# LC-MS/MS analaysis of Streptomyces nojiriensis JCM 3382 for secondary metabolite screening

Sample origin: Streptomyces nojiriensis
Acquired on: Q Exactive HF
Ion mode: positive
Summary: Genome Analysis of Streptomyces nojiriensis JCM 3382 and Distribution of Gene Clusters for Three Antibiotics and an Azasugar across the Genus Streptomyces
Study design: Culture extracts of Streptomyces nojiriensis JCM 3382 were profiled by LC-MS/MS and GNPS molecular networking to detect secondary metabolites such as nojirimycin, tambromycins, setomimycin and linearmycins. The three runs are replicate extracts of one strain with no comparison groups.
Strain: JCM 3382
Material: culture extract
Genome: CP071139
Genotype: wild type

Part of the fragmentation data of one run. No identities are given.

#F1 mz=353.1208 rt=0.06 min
55.0552 / 5;
57.0708 / 31;
59.0500 / 5;
59.9912 / 14;
72.0815 / 2;
87.0447 / 3;
88.0222 / 14;
89.0427 / 5;
103.0758 / 24;
109.1016 / 2;
116.0532 / 100;
117.0570 / 5;
128.1437 / 3;
148.0251 / 8;
172.1155 / 49;
173.1197 / 4;
204.0877 / 27;
205.0904 / 3

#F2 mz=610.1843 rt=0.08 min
73.0476 / 82;
91.0580 / 48;
114.0737 / 8;
149.0451 / 25;
167.0556 / 19;
221.0845 / 34;
239.0951 / 48;
281.0511 / 14;
285.0098 / 83;
286.0099 / 16;
299.0618 / 46;
300.0625 / 11;
344.9759 / 11;
355.0699 / 100;
356.0706 / 31;
357.0671 / 10;
400.9845 / 12;
418.9946 / 15

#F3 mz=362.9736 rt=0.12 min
57.0708 / 3;
59.9912 / 3;
72.0815 / 6;
88.0222 / 21;
89.0603 / 3;
90.0180 / 3;
116.0532 / 100;
117.0571 / 10;
118.0490 / 14;
129.0185 / 27;
185.0809 / 8;
229.9729 / 3;
231.9709 / 22;
233.9664 / 4;
346.0679 / 7;
360.9773 / 13;
361.0916 / 15;
362.9731 / 5

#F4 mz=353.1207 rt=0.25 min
55.0552 / 5;
57.0708 / 31;
59.0501 / 4;
59.9911 / 14;
72.0816 / 2;
87.0447 / 3;
88.0222 / 14;
89.0426 / 5;
103.0758 / 23;
109.1014 / 2;
116.0532 / 100;
117.0569 / 4;
128.1432 / 3;
148.0251 / 8;
172.1155 / 46;
173.1191 / 4;
204.0876 / 25;
205.0911 / 3

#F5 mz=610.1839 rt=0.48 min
73.0475 / 78;
91.0579 / 39;
149.0449 / 26;
167.0555 / 15;
221.0844 / 34;
239.0949 / 45;
266.9982 / 9;
281.0510 / 13;
285.0095 / 77;
286.0098 / 16;
299.0616 / 45;
300.0620 / 11;
344.9755 / 10;
355.0697 / 100;
356.0704 / 28;
357.0674 / 9;
400.9848 / 11;
418.9949 / 11

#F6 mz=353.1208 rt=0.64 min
55.0552 / 5;
57.0708 / 30;
59.0501 / 4;
59.9911 / 15;
72.0815 / 3;
81.0707 / 2;
87.0447 / 3;
88.0221 / 12;
89.0424 / 5;
95.0863 / 3;
103.0759 / 18;
116.0532 / 100;
117.0572 / 4;
148.0250 / 7;
172.1156 / 49;
173.1190 / 4;
204.0877 / 24;
205.0908 / 3

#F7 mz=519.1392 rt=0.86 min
73.0475 / 35;
91.0579 / 18;
149.0450 / 47;
167.0555 / 31;
221.0846 / 6;
223.0633 / 7;
225.0429 / 8;
239.0950 / 9;
281.0510 / 31;
282.0511 / 7;
282.2793 / 6;
299.0616 / 100;
300.0623 / 25;
301.0599 / 5;
326.9648 / 5;
344.9763 / 29;
345.9769 / 7;
359.0284 / 9

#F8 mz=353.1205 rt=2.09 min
55.0551 / 4;
57.0708 / 30;
59.9911 / 15;
88.0221 / 14;
89.0426 / 5;
103.0759 / 18;
116.0532 / 100;
117.0565 / 5;
148.0248 / 8;
172.1156 / 45;
173.1189 / 4;
175.0865 / 5;
178.0731 / 5;
180.0881 / 18;
204.0876 / 23;
206.0673 / 7;
238.0935 / 22;
291.1364 / 4

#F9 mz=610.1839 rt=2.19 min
73.0476 / 81;
91.0580 / 41;
149.0450 / 26;
167.0558 / 18;
221.0847 / 33;
239.0952 / 46;
266.9981 / 7;
281.0514 / 12;
285.0098 / 79;
286.0101 / 16;
299.0618 / 41;
300.0618 / 10;
344.9759 / 10;
355.0700 / 100;
356.0703 / 28;
357.0687 / 8;
400.9844 / 11;
418.9953 / 15

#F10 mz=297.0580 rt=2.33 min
59.9911 / 5;
70.0659 / 3;
72.0816 / 5;
88.0222 / 35;
100.0761 / 3;
116.0532 / 100;
117.0567 / 5;
126.0553 / 3;
136.0619 / 12;
138.0550 / 3;
148.0251 / 29;
149.0276 / 2;
152.0569 / 41;
155.0817 / 3;
166.0529 / 2;
184.0602 / 2;
253.1190 / 3;
263.1031 / 3

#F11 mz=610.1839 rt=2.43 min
73.0476 / 78;
91.0580 / 42;
114.0737 / 9;
149.0450 / 26;
152.0568 / 10;
167.0556 / 19;
221.0844 / 34;
239.0951 / 49;
281.0512 / 12;
285.0098 / 81;
286.0099 / 16;
299.0617 / 49;
300.0619 / 11;
344.9768 / 12;
355.0700 / 100;
356.0703 / 29;
400.9855 / 12;
418.9958 / 13

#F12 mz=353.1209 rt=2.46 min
55.0552 / 4;
57.0708 / 29;
59.9912 / 15;
88.0222 / 13;
89.0425 / 5;
103.0759 / 15;
116.0532 / 100;
117.0565 / 5;
140.0706 / 4;
148.0251 / 9;
172.1156 / 45;
173.1195 / 4;
178.0731 / 7;
204.0878 / 27;
206.0666 / 5;
222.0987 / 24;
238.0936 / 12;
336.1274 / 4

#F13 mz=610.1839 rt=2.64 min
73.0476 / 81;
91.0580 / 44;
149.0451 / 26;
167.0556 / 21;
221.0845 / 32;
239.0950 / 46;
240.0954 / 9;
266.9982 / 8;
281.0512 / 14;
285.0098 / 83;
286.0099 / 16;
299.0617 / 50;
300.0629 / 9;
344.9758 / 13;
355.0700 / 100;
356.0705 / 31;
400.9852 / 11;
418.9943 / 10

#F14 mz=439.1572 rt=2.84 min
89.0603 / 5;
117.0551 / 6;
133.0860 / 3;
152.0569 / 25;
164.0567 / 3;
172.0606 / 43;
173.0644 / 3;
234.0621 / 3;
287.0889 / 5;
305.0989 / 4;
323.1100 / 100;
324.1129 / 12

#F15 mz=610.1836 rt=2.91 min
73.0476 / 83;
91.0580 / 40;
149.0450 / 30;
167.0556 / 17;
221.0845 / 33;
239.0951 / 46;
240.0962 / 8;
281.0511 / 15;
285.0097 / 82;
286.0099 / 17;
299.0618 / 47;
300.0622 / 10;
344.9770 / 12;
355.0699 / 100;
356.0705 / 30;
400.9844 / 11;
415.0362 / 7;
418.9947 / 13

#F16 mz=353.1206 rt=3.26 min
55.0552 / 3;
57.0708 / 28;
59.9912 / 15;
72.0817 / 3;
87.0447 / 3;
88.0222 / 13;
89.0424 / 5;
103.0758 / 15;
116.0532 / 100;
117.0564 / 5;
128.1434 / 4;
148.0251 / 9;
172.1156 / 46;
173.1194 / 5;
179.0852 / 4;
204.0877 / 25;
205.0910 / 3;
213.1238 / 2

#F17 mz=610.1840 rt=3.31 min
73.0476 / 81;
91.0580 / 42;
149.0451 / 29;
167.0555 / 16;
221.0845 / 36;
239.0950 / 46;
266.9988 / 9;
281.0513 / 17;
285.0098 / 80;
286.0100 / 16;
299.0617 / 50;
300.0622 / 10;
344.9768 / 12;
355.0700 / 100;
356.0703 / 29;
357.0684 / 9;
400.9848 / 14;
418.9955 / 10

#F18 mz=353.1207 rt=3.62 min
55.0552 / 4;
57.0708 / 29;
59.0499 / 2;
59.9912 / 16;
72.0816 / 2;
88.0222 / 15;
89.0426 / 5;
103.0758 / 16;
116.0532 / 100;
117.0571 / 4;
128.1437 / 3;
148.0251 / 9;
172.1156 / 51;
173.1190 / 4;
204.0877 / 24;
205.0904 / 2;
231.0977 / 3

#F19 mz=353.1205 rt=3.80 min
55.0552 / 5;
57.0708 / 33;
59.0501 / 3;
59.9912 / 14;
72.0816 / 2;
88.0222 / 13;
89.0425 / 6;
103.0759 / 13;
116.0532 / 100;
117.0571 / 4;
128.1436 / 3;
148.0249 / 9;
172.1155 / 49;
173.1190 / 4;
204.0877 / 25;
205.0908 / 2

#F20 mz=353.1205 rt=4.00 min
55.0552 / 5;
57.0708 / 30;
59.0501 / 3;
59.9911 / 15;
88.0222 / 14;
89.0425 / 5;
103.0758 / 13;
116.0532 / 100;
117.0568 / 4;
128.1435 / 3;
148.0251 / 9;
172.1155 / 47;
173.1193 / 4;
204.0877 / 26;
205.0907 / 3

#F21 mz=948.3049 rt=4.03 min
127.0388 / 3;
176.0569 / 100;
177.0609 / 6;
194.0675 / 47;
195.0712 / 3;
236.0779 / 2;
266.0886 / 5;
320.0988 / 24;
321.1006 / 3;
338.1086 / 7

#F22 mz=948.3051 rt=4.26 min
127.0394 / 3;
176.0569 / 100;
177.0608 / 6;
194.0675 / 50;
195.0710 / 3;
236.0775 / 2;
266.0890 / 6;
320.0991 / 26;
321.1022 / 3;
338.1094 / 8

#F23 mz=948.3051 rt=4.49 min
127.0392 / 4;
176.0569 / 100;
177.0612 / 6;
194.0675 / 49;
195.0715 / 4;
236.0781 / 2;
266.0884 / 5;
314.1090 / 2;
320.0989 / 24;
321.1018 / 3;
338.1094 / 9

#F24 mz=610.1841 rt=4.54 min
73.0476 / 85;
91.0580 / 39;
149.0450 / 27;
167.0558 / 15;
221.0845 / 33;
239.0949 / 44;
266.9993 / 9;
281.0510 / 14;
285.0097 / 84;
286.0098 / 16;
299.0617 / 46;
300.0626 / 10;
344.9769 / 11;
355.0700 / 100;
356.0705 / 27;
357.0667 / 10;
400.9847 / 15;
418.9950 / 13

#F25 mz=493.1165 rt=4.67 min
57.0709 / 3;
67.0552 / 2;
71.0863 / 2;
81.0708 / 2;
85.0291 / 2;
87.0450 / 2;
89.0605 / 3;
95.0859 / 3;
109.1016 / 4;
133.0863 / 2;
155.0317 / 14;
173.0421 / 3;
229.0321 / 19;
287.0739 / 100;
288.0772 / 11;
305.0839 / 12;
361.0736 / 2;
493.1154 / 16

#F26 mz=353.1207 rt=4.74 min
55.0551 / 5;
57.0708 / 30;
59.0501 / 4;
59.9911 / 14;
87.0447 / 2;
88.0222 / 15;
89.0426 / 6;
100.0761 / 2;
103.0759 / 17;
116.0532 / 100;
117.0570 / 4;
128.1437 / 4;
148.0250 / 9;
172.1155 / 52;
173.1193 / 4;
204.0878 / 24;
220.1195 / 7

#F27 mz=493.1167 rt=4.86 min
155.0316 / 12;
173.0424 / 4;
229.0321 / 19;
287.0738 / 100;
288.0769 / 9;
305.0844 / 11;
361.0752 / 3;
493.1164 / 18

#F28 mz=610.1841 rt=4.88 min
73.0476 / 89;
91.0579 / 37;
149.0449 / 30;
167.0555 / 17;
221.0845 / 34;
239.0950 / 48;
240.0964 / 8;
266.9984 / 9;
281.0511 / 14;
285.0097 / 80;
286.0096 / 16;
299.0616 / 45;
300.0620 / 10;
344.9766 / 9;
355.0699 / 100;
356.0706 / 31;
400.9847 / 16;
418.9945 / 11

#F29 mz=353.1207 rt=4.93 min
55.0552 / 4;
57.0708 / 30;
59.0501 / 4;
59.9912 / 14;
72.0815 / 2;
87.0447 / 2;
88.0222 / 13;
89.0425 / 5;
103.0759 / 16;
116.0532 / 100;
117.0571 / 4;
128.1435 / 2;
130.0684 / 2;
148.0250 / 7;
172.1156 / 50;
173.1191 / 4;
204.0878 / 23;
205.0909 / 2

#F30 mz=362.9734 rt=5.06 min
59.9911 / 4;
69.0344 / 3;
72.0815 / 7;
88.0222 / 20;
116.0532 / 100;
117.0569 / 10;
118.0489 / 14;
129.0185 / 28;
185.0810 / 8;
229.9725 / 4;
231.9708 / 23;
232.9729 / 4;
233.9670 / 4;
346.0681 / 14;
347.0718 / 4;
360.9776 / 14;
361.0916 / 26;
362.9749 / 6

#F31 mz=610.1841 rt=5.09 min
73.0476 / 80;
91.0580 / 38;
149.0450 / 27;
167.0556 / 15;
221.0843 / 32;
239.0950 / 46;
266.9990 / 8;
281.0511 / 15;
285.0097 / 77;
286.0099 / 13;
299.0617 / 44;
300.0621 / 9;
344.9776 / 9;
355.0699 / 100;
356.0704 / 32;
357.0688 / 8;
400.9840 / 12;
418.9952 / 13

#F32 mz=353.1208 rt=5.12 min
55.0552 / 4;
57.0708 / 30;
59.0501 / 4;
59.9911 / 16;
88.0221 / 13;
89.0424 / 5;
103.0758 / 17;
116.0532 / 100;
117.0571 / 4;
128.1435 / 3;
148.0249 / 8;
172.1155 / 48;
173.1195 / 5;
204.0877 / 24;
205.0907 / 3

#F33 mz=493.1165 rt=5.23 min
155.0315 / 11;
173.0423 / 4;
229.0320 / 17;
287.0738 / 100;
288.0775 / 11;
305.0843 / 10;
361.0739 / 3;
493.1165 / 17

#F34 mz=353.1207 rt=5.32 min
55.0552 / 4;
57.0708 / 32;
59.0501 / 4;
59.9912 / 16;
87.0448 / 3;
88.0223 / 13;
89.0426 / 5;
100.0763 / 2;
103.0758 / 20;
116.0532 / 100;
117.0572 / 5;
148.0250 / 9;
172.1156 / 48;
173.1187 / 5;
204.0878 / 26;
205.0910 / 2

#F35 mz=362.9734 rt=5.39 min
72.0815 / 7;
88.0222 / 19;
89.0604 / 3;
116.0532 / 100;
117.0569 / 11;
118.0490 / 17;
129.0184 / 21;
185.0808 / 6;
229.9731 / 3;
231.9708 / 21;
232.9738 / 3;
233.9665 / 3;
241.9667 / 3;
346.0688 / 12;
347.0705 / 4;
360.9775 / 12;
361.0916 / 23;
362.9743 / 6

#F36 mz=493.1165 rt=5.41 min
155.0317 / 12;
173.0423 / 5;
229.0319 / 20;
287.0737 / 100;
288.0770 / 9;
305.0844 / 9;
361.0735 / 3;
493.1164 / 17

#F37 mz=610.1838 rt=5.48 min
73.0476 / 81;
91.0580 / 38;
149.0450 / 27;
167.0557 / 15;
221.0845 / 32;
239.0950 / 45;
240.0959 / 7;
281.0510 / 14;
285.0096 / 79;
286.0104 / 17;
299.0619 / 40;
300.0621 / 8;
344.9769 / 12;
355.0699 / 100;
356.0702 / 32;
357.0684 / 8;
400.9842 / 14;
418.9957 / 11

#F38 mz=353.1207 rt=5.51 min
55.0552 / 4;
57.0708 / 29;
59.0500 / 5;
59.9912 / 17;
81.0706 / 3;
88.0222 / 17;
89.0425 / 6;
103.0759 / 20;
116.0532 / 100;
117.0570 / 5;
128.1434 / 4;
130.0687 / 3;
148.0250 / 7;
166.0726 / 3;
172.1156 / 49;
173.1189 / 4;
204.0879 / 25;
205.0909 / 3

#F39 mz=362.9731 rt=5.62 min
59.9910 / 3;
72.0816 / 7;
85.0289 / 3;
88.0221 / 18;
90.0179 / 4;
116.0531 / 100;
117.0568 / 9;
118.0488 / 15;
129.0184 / 15;
185.0805 / 4;
229.9731 / 3;
231.9705 / 23;
233.9664 / 4;
346.0680 / 10;
347.0720 / 4;
360.9774 / 14;
361.0914 / 19;
362.9741 / 7

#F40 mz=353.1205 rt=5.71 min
55.0552 / 5;
57.0708 / 31;
59.0501 / 4;
59.9911 / 14;
85.0291 / 3;
87.0447 / 4;
88.0221 / 13;
89.0426 / 5;
103.0758 / 24;
116.0532 / 100;
117.0562 / 4;
148.0251 / 10;
172.1154 / 48;
173.1187 / 4;
182.0336 / 5;
191.0392 / 4;
204.0877 / 23;
291.0976 / 3

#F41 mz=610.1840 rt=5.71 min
73.0476 / 82;
91.0580 / 40;
149.0450 / 28;
167.0555 / 17;
221.0844 / 34;
225.0430 / 7;
239.0949 / 46;
266.9990 / 10;
281.0513 / 14;
285.0096 / 82;
286.0100 / 18;
299.0616 / 45;
300.0621 / 9;
344.9762 / 13;
355.0699 / 100;
356.0705 / 31;
400.9843 / 13;
418.9949 / 13

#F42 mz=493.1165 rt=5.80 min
87.0444 / 2;
89.0602 / 2;
109.1014 / 2;
155.0317 / 12;
173.0430 / 4;
229.0320 / 19;
287.0737 / 100;
288.0772 / 11;
305.0840 / 11;
361.0738 / 3;
493.1165 / 20

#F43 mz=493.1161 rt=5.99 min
57.0708 / 4;
67.0550 / 3;
87.0447 / 3;
89.0602 / 2;
95.0860 / 3;
109.1016 / 6;
120.0813 / 2;
133.0860 / 2;
155.0316 / 15;
173.0422 / 5;
219.1493 / 3;
229.0320 / 17;
287.0737 / 100;
288.0776 / 10;
305.0838 / 11;
306.0877 / 2;
361.0750 / 3;
493.1163 / 18

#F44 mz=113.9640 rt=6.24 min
59.9912 / 5;
62.0247 / 26;
68.0504 / 5;
69.0706 / 3;
71.0299 / 54;
72.0287 / 5;
72.0816 / 13;
72.9380 / 7;
73.0476 / 100;
74.0471 / 4;
80.0350 / 3;
81.9966 / 19;
82.9950 / 11;
88.0222 / 5;
89.0022 / 4;
91.0017 / 19;
91.0580 / 50;
92.0001 / 8

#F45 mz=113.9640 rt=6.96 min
55.0551 / 3;
62.0247 / 28;
68.0503 / 6;
69.0706 / 3;
71.0299 / 56;
71.0864 / 3;
72.0286 / 6;
72.9379 / 10;
73.0476 / 100;
74.0471 / 3;
74.0971 / 3;
80.0351 / 3;
81.9966 / 20;
82.9950 / 8;
90.9483 / 3;
91.0017 / 21;
91.0580 / 50;
92.0001 / 8

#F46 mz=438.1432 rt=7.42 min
70.0660 / 17;
84.0815 / 27;
209.0316 / 7;
210.0130 / 29;
263.0581 / 5;
264.0621 / 10;
265.0553 / 37;
266.0582 / 8;
281.0501 / 8;
308.0797 / 10;
309.0830 / 22;
310.0769 / 97;
311.0833 / 20;
338.0726 / 5;
366.0852 / 5;
367.0883 / 23;
368.0827 / 100;
369.0854 / 24

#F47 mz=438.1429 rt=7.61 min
70.0659 / 14;
84.0814 / 23;
209.0308 / 9;
210.0129 / 20;
263.0580 / 7;
264.0616 / 9;
265.0551 / 43;
266.0585 / 6;
281.0498 / 10;
308.0792 / 9;
309.0827 / 21;
310.0766 / 92;
311.0819 / 20;
338.0715 / 5;
366.0851 / 6;
367.0882 / 24;
368.0824 / 100;
369.0850 / 22

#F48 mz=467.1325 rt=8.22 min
74.0608 / 4;
120.0659 / 6;
208.0161 / 25;
263.0582 / 38;
264.0623 / 5;
265.0540 / 4;
279.0534 / 8;
300.1664 / 4;
320.0798 / 100;
321.0828 / 16;
322.0761 / 10;
348.0746 / 20;
366.0852 / 71;
367.0883 / 12;
368.0826 / 8;
421.1278 / 4;
449.1222 / 4;
467.1331 / 25

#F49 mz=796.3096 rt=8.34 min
147.0588 / 15;
187.0903 / 36;
204.1168 / 23;
208.0162 / 27;
250.1222 / 29;
316.1687 / 13;
320.0799 / 60;
348.0747 / 100;
349.0779 / 14;
350.0719 / 15;
366.0851 / 72;
435.1430 / 16;
481.0940 / 18;
567.1800 / 13;
580.1651 / 15;
597.1898 / 72;
598.1920 / 21;
599.1885 / 15

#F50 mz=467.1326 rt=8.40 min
74.0608 / 5;
86.0971 / 5;
118.0866 / 5;
120.0659 / 6;
201.0985 / 6;
208.0162 / 28;
263.0582 / 38;
264.0619 / 5;
279.0532 / 8;
300.1666 / 10;
320.0797 / 100;
321.0828 / 15;
322.0767 / 9;
348.0746 / 18;
366.0851 / 66;
367.0883 / 12;
368.0829 / 7;
467.1330 / 25

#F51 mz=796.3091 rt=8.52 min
147.0586 / 18;
187.0900 / 38;
204.1168 / 25;
208.0162 / 27;
250.1222 / 25;
263.0580 / 14;
308.0801 / 14;
316.1698 / 14;
320.0797 / 66;
348.0746 / 100;
349.0772 / 14;
350.0714 / 14;
366.0850 / 68;
435.1433 / 14;
481.0944 / 19;
597.1893 / 65;
598.1917 / 18;
599.1882 / 14

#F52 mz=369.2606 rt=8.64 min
70.0658 / 2;
74.0972 / 3;
118.0866 / 89;
119.0900 / 4;
140.0683 / 100;
141.0718 / 19;
142.0728 / 2;
175.1193 / 3;
201.0982 / 11;
202.1018 / 8;
203.1028 / 3;
252.1819 / 21;
253.1857 / 3;
254.1617 / 2

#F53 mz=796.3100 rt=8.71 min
147.0587 / 14;
187.0900 / 35;
204.1164 / 24;
208.0157 / 26;
250.1217 / 25;
263.0575 / 13;
308.0792 / 16;
320.0794 / 59;
348.0742 / 100;
349.0785 / 14;
366.0844 / 70;
435.1424 / 17;
481.0923 / 13;
526.1503 / 14;
567.1788 / 12;
597.1889 / 73;
598.1937 / 19;
599.1851 / 14

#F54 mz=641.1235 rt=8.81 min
140.0684 / 8;
170.9966 / 7;
182.9965 / 9;
213.0073 / 9;
231.0177 / 65;
249.0282 / 45;
261.0285 / 7;
272.0440 / 5;
279.0391 / 5;
283.2633 / 4;
291.0388 / 100;
292.0423 / 9;
303.0389 / 34;
315.0385 / 9;
321.0495 / 11;
339.0602 / 7;
345.0496 / 24;
393.0707 / 12

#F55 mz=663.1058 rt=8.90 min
140.0681 / 8;
252.9996 / 8;
266.9784 / 9;
271.0101 / 28;
290.9789 / 12;
308.9899 / 11;
313.0198 / 9;
325.0208 / 40;
343.0315 / 17;
362.9998 / 21;
367.0311 / 17;
397.0427 / 21;
415.0525 / 25;
423.0212 / 98;
424.0237 / 15;
441.0320 / 100;
442.0369 / 14;
475.0739 / 30

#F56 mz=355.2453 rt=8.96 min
70.0659 / 2;
90.9772 / 8;
118.0866 / 100;
119.0900 / 5;
140.0684 / 2;
177.0612 / 2;
179.1179 / 2;
220.0670 / 13;
220.9348 / 6;
238.1663 / 25;
239.1696 / 3

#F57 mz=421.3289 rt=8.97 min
70.0659 / 6;
71.0863 / 2;
80.9486 / 5;
86.0971 / 4;
90.9773 / 6;
118.0866 / 100;
119.0902 / 4;
140.0683 / 7;
149.0227 / 2;
158.9644 / 4;
242.1864 / 9;
245.1285 / 5;
285.0435 / 4;
287.1499 / 3;
304.1812 / 64;
305.1843 / 10;
379.1946 / 4;
421.3290 / 23

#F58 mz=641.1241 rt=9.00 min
170.9965 / 7;
182.9966 / 10;
213.0070 / 9;
231.0177 / 75;
232.0212 / 5;
243.0169 / 5;
249.0282 / 42;
261.0284 / 9;
291.0387 / 100;
292.0421 / 10;
303.0386 / 36;
315.0389 / 8;
321.0494 / 14;
327.0386 / 5;
339.0603 / 7;
345.0494 / 25;
393.0708 / 12;
453.0916 / 6

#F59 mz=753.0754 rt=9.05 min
90.9773 / 4;
308.9635 / 7;
310.9430 / 5;
350.9741 / 6;
352.9532 / 17;
362.9754 / 4;
364.9535 / 7;
368.9845 / 4;
370.9632 / 4;
380.9853 / 9;
394.9638 / 7;
406.9633 / 7;
412.9731 / 4;
424.9738 / 16;
441.0054 / 23;
442.9835 / 7;
484.9957 / 100;
485.9993 / 15

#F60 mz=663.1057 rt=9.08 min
248.9682 / 8;
252.9996 / 9;
266.9789 / 8;
271.0103 / 26;
290.9788 / 11;
308.9894 / 10;
313.0196 / 9;
325.0206 / 36;
343.0309 / 17;
362.9998 / 21;
367.0314 / 20;
397.0419 / 20;
415.0524 / 25;
423.0211 / 100;
424.0237 / 14;
441.0317 / 98;
442.0352 / 14;
475.0743 / 31

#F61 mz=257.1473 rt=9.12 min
70.0659 / 10;
72.0816 / 5;
84.0815 / 4;
86.0971 / 4;
116.0709 / 4;
128.0321 / 7;
140.0683 / 100;
141.0716 / 5;
152.0319 / 7;
155.0680 / 13;
171.0629 / 36;
179.1182 / 3;
187.1078 / 8;
191.0403 / 3;
197.1286 / 4;
212.1032 / 4;
228.1819 / 3;
257.1503 / 5

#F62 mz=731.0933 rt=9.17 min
89.0603 / 6;
270.9500 / 15;
286.9808 / 10;
288.9609 / 9;
330.9714 / 22;
342.9726 / 5;
359.0032 / 6;
372.9811 / 5;
377.0030 / 5;
384.9816 / 16;
402.9930 / 9;
419.0217 / 28;
420.9977 / 8;
445.0034 / 58;
446.0063 / 7;
463.0137 / 100;
464.0172 / 16;
553.0438 / 8

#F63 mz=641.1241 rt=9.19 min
170.9967 / 6;
182.9965 / 11;
213.0074 / 9;
231.0178 / 73;
232.0213 / 4;
249.0283 / 38;
261.0282 / 9;
279.0398 / 5;
291.0388 / 100;
292.0422 / 9;
303.0389 / 30;
315.0388 / 8;
321.0495 / 13;
327.0386 / 7;
339.0604 / 8;
345.0496 / 25;
393.0706 / 13;
453.0915 / 6

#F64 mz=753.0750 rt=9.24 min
89.0604 / 5;
308.9638 / 7;
350.9732 / 6;
352.9534 / 19;
362.9749 / 5;
364.9535 / 9;
370.9649 / 5;
380.9846 / 9;
394.9630 / 8;
406.9637 / 7;
412.9733 / 4;
424.9751 / 20;
441.0039 / 25;
442.0087 / 5;
442.9830 / 8;
484.9959 / 100;
485.9992 / 15;
575.0300 / 4

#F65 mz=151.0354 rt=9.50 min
66.0198 / 4;
68.9830 / 23;
82.0145 / 52;
83.0151 / 5;
84.0816 / 3;
86.9933 / 15;
88.0049 / 3;
100.0249 / 19;
105.9634 / 5;
107.9602 / 3;
108.0812 / 4;
110.0091 / 100;
111.0100 / 12;
112.0065 / 5;
128.0195 / 79;
129.0204 / 10;
130.0167 / 4;
151.0355 / 7

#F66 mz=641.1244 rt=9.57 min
170.9965 / 7;
182.9965 / 10;
213.0073 / 9;
231.0176 / 65;
232.0211 / 5;
249.0282 / 45;
261.0280 / 8;
279.0388 / 5;
291.0387 / 100;
292.0420 / 8;
303.0387 / 31;
315.0394 / 8;
321.0494 / 14;
327.0391 / 5;
339.0597 / 7;
345.0494 / 27;
393.0701 / 13;
453.0924 / 7

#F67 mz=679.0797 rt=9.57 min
89.0605 / 15;
122.9249 / 32;
206.8861 / 18;
264.9420 / 15;
268.9736 / 14;
282.9521 / 10;
286.9843 / 28;
306.9524 / 14;
340.9945 / 58;
378.9745 / 16;
383.0050 / 17;
413.0150 / 22;
431.0267 / 18;
438.9952 / 100;
439.9992 / 12;
457.0060 / 75;
458.0110 / 11;
491.0484 / 21

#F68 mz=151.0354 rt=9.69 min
66.0197 / 4;
68.9829 / 21;
82.0145 / 48;
83.0151 / 6;
86.9934 / 15;
88.0048 / 3;
100.0248 / 15;
105.0036 / 3;
105.9635 / 6;
107.9602 / 4;
108.0814 / 4;
110.0091 / 100;
111.0099 / 11;
112.0066 / 4;
128.0195 / 75;
129.0206 / 8;
130.0168 / 3;
151.0354 / 6

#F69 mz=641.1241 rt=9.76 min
89.0604 / 8;
122.9248 / 11;
170.9966 / 7;
182.9963 / 8;
213.0074 / 7;
231.0177 / 60;
249.0282 / 50;
261.0280 / 9;
291.0387 / 100;
292.0422 / 8;
303.0388 / 32;
315.0390 / 7;
321.0493 / 11;
327.0383 / 6;
339.0602 / 8;
345.0495 / 25;
393.0696 / 13;
453.0934 / 6

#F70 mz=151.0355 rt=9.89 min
66.0197 / 4;
68.9830 / 21;
82.0145 / 49;
83.0152 / 5;
86.9933 / 15;
88.0048 / 4;
100.0249 / 17;
105.9634 / 7;
107.9603 / 4;
108.0812 / 5;
110.0091 / 100;
111.0102 / 11;
112.0066 / 3;
128.0195 / 78;
129.0204 / 10;
146.0297 / 3;
149.0236 / 4;
151.0354 / 6

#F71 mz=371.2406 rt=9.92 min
70.0659 / 3;
118.0866 / 66;
119.0904 / 3;
195.1129 / 7;
254.1613 / 100;
255.1645 / 13;
283.2635 / 4

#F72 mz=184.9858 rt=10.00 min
60.0453 / 14;
72.9379 / 64;
84.9603 / 88;
90.9483 / 17;
97.9692 / 15;
113.9640 / 100;
114.9566 / 39;
115.9544 / 15;
115.9642 / 18;
117.9799 / 18;
125.9865 / 14;
141.9587 / 67;
143.9969 / 28;
147.0847 / 18;
159.9693 / 14;
165.0954 / 56;
166.0967 / 16;
183.1058 / 56

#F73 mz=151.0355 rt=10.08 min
66.0197 / 3;
68.9829 / 20;
82.0145 / 48;
83.0149 / 6;
86.9933 / 16;
88.0050 / 4;
100.0248 / 20;
105.9634 / 8;
107.9604 / 7;
108.0813 / 4;
110.0091 / 100;
111.0099 / 11;
112.0066 / 5;
128.0195 / 78;
129.0204 / 9;
130.0169 / 3;
149.0238 / 4;
151.0354 / 7

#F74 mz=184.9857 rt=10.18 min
60.0453 / 24;
61.0487 / 10;
69.0343 / 8;
70.0376 / 10;
72.9379 / 41;
84.9603 / 56;
97.9693 / 12;
113.9640 / 58;
114.9567 / 19;
115.9643 / 10;
117.9801 / 9;
125.9863 / 9;
141.9587 / 43;
143.9969 / 16;
147.0849 / 28;
165.0955 / 93;
166.0966 / 24;
183.1060 / 100
